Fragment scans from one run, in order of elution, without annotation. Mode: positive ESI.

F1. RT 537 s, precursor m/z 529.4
529.5 <21> 529.4 <100> 527.3 <19> 495.8 <24> 419.3 <22> 415.2 <16> 357.2 <17> 353.3 <16> 334.1 <20> 329.3 <23> 329.2 <22> 302.8 <21> 263.1 <16> 257.0 <20> 245.5 <20> 226.9 <22> 195.1 <29> 191.1 <18> 161.0 <15> 159.0 <17> 63.3 <20> 59.3 <17>

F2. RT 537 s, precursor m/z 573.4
573.4 <83> 571.6 <25> 571.5 <100> 570.4 <32> 556.4 <28> 540.8 <21> 488.9 <30> 484.4 <24> 483.2 <27> 466.3 <24> 371.2 <28> 363.2 <22> 313.9 <22> 301.2 <22> 259.1 <28> 239.6 <27> 227.0 <21> 218.9 <23> 149.1 <20> 137.4 <26> 132.0 <20> 68.2 <23>

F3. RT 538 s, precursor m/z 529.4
529.4 <100> 529.4 <84> 474.8 <31> 460.3 <29> 453.4 <22> 415.8 <23> 361.3 <23> 320.9 <25> 285.2 <23> 271.2 <24> 231.1 <20> 226.9 <44> 226.8 <20> 223.1 <31> 215.1 <22> 176.2 <24> 175.0 <27> 133.1 <23> 109.1 <40> 102.8 <26> 91.0 <26> 45.8 <22>

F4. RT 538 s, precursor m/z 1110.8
800.9 <27> 702.8 <20> 639.4 <22> 499.0 <23> 498.9 <61> 488.9 <21> 465.2 <39> 447.9 <41> 434.9 <27> 431.0 <24> 430.9 <89> 422.9 <20> 363.0 <21> 362.9 <46> 353.1 <20> 294.9 <21> 229.0 <29> 227.0 <100> 159.0 <34> 129.4 <21> 102.3 <20> 82.0 <23>

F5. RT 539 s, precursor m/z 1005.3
1005.4 <36> 1005.2 <97> 1003.2 <59> 966.1 <34> 955.3 <31> 665.5 <28> 597.4 <30> 430.9 <42> 372.9 <36> 362.9 <62> 347.2 <34> 341.3 <30> 277.8 <34> 242.9 <38> 226.9 <100> 218.1 <30> 179.1 <32> 159.0 <47> 135.3 <39> 78.7 <27> 51.8 <29> 50.2 <35>

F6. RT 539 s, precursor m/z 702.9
703.1 <14> 700.6 <16> 700.5 <14> 699.6 <14> 691.1 <14> 685.7 <15> 676.5 <14> 670.5 <18> 665.4 <14> 655.4 <15> 582.4 <16> 359.2 <18> 298.9 <22> 227.0 <100> 219.7 <14> 187.4 <14> 159.0 <78> 146.2 <14> 135.0 <14> 124.9 <17> 123.5 <13> 101.4 <16>

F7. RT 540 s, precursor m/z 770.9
768.6 <19> 767.6 <14> 715.6 <15> 671.0 <14> 606.5 <13> 599.5 <15> 476.4 <15> 468.2 <12> 401.3 <16> 391.3 <14> 362.9 <18> 330.2 <23> 329.2 <36> 226.9 <100> 225.2 <14> 179.1 <13> 172.1 <14> 163.1 <13> 159.0 <19> 158.9 <12> 91.0 <25> 82.7 <13>

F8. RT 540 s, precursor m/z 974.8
971.7 <21> 909.7 <19> 799.3 <19> 669.2 <23> 504.3 <19> 459.3 <21> 434.9 <21> 430.9 <35> 397.2 <24> 363.2 <19> 362.9 <47> 329.2 <73> 317.2 <20> 241.9 <20> 227.9 <19> 227.0 <100> 207.1 <24> 159.0 <20> 134.8 <19> 128.7 <27> 118.3 <21> 109.1 <28>

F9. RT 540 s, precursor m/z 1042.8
830.1 <23> 690.5 <17> 636.3 <20> 503.4 <17> 465.2 <18> 430.9 <28> 429.4 <17> 388.9 <18> 362.9 <26> 330.2 <26> 329.2 <42> 294.9 <16> 281.1 <18> 230.9 <17> 226.9 <100> 213.8 <20> 159.0 <24> 155.3 <20> 135.6 <18> 124.0 <17> 91.5 <17> 83.8 <16>

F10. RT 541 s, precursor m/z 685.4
685.6 <10> 685.5 <7> 685.4 <100> 683.6 <11> 683.6 <6> 683.4 <5> 682.7 <5> 682.6 <5> 682.4 <7> 626.6 <7> 615.6 <5> 545.5 <5> 533.3 <5> 526.4 <6> 491.2 <5> 482.3 <6> 380.4 <5> 226.9 <7> 218.9 <5> 182.9 <5> 169.0 <5> 159.0 <8>

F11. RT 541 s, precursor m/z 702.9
702.5 <12> 700.6 <18> 700.5 <15> 699.6 <17> 699.6 <20> 683.1 <11> 671.4 <13> 671.0 <14> 573.6 <13> 432.3 <11> 389.3 <12> 362.9 <15> 330.2 <16> 329.2 <63> 300.9 <11> 237.2 <13> 228.0 <18> 227.0 <100> 212.3 <11> 159.0 <29> 119.3 <12> 48.6 <13>

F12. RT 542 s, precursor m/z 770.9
768.7 <21> 745.5 <16> 702.6 <16> 563.5 <18> 402.8 <16> 397.2 <21> 362.9 <16> 330.2 <16> 329.2 <39> 295.0 <19> 294.9 <24> 251.1 <15> 247.2 <19> 237.6 <17> 228.0 <25> 227.0 <100> 193.1 <15> 165.0 <16> 159.0 <63> 119.0 <15> 107.0 <15> 57.5 <15>

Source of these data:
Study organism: Actinomyces
Mass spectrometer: maXis
Data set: ICBG Stuffs Upload
